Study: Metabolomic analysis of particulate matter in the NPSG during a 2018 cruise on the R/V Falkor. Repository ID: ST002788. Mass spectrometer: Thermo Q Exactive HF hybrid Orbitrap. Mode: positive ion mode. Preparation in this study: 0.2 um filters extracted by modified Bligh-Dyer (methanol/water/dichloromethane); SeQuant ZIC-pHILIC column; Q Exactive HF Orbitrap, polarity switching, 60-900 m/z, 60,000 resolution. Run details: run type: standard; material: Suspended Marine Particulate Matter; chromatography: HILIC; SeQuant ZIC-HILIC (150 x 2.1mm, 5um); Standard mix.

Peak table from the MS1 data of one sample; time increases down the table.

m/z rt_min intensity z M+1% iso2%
147.080 3.00 7.6e4 - - -
418.243 3.00 7.4e4 - - -
242.139 3.00 7.3e4 - - -
549.813 3.00 7.1e4 - - -
502.711 3.02 3.4e5 - - -
123.965 3.02 3.2e5 - - -
504.709 3.02 2.8e5 - - -
236.910 3.02 2.3e5 - - -
283.819 3.02 2.2e5 - - -
130.967 3.02 2.2e5 - - -
281.821 3.02 2.0e5 - - -
547.815 3.02 1.9e5 - - -
123.067 3.02 1.8e5 - - -
239.010 3.02 1.4e5 - - -
545.817 3.02 1.4e5 - - -
274.091 3.02 1.3e5 - - -
135.054 3.02 1.2e5 - - -
368.228 3.02 1.2e5 - - -
285.818 3.02 1.1e5 - - -
132.965 3.02 1.1e5 - - -
329.158 3.02 9.8e4 - - -
313.164 3.02 9.5e4 - - -
593.641 3.02 9.0e4 - - -
390.248 3.02 8.9e4 - - -
270.075 3.02 8.6e4 - - -
373.962 3.02 8.3e4 - - -
193.142 3.02 8.1e4 - - -
214.077 3.02 8.0e4 - - -
229.068 3.02 7.7e4 - - -
173.117 3.02 7.5e4 - - -
411.989 3.02 7.4e4 - - -
400.058 3.03 2.4e5 - - -
168.991 3.03 1.5e5 - - -
253.143 3.03 1.5e5 - - -
394.244 3.03 1.1e5 - - -
591.938 3.03 9.6e4 - - -
414.989 3.03 8.4e4 - - -
345.955 3.03 8.2e4 - - -
228.131 3.03 7.1e4 - - -
434.238 3.03 6.8e4 - - -
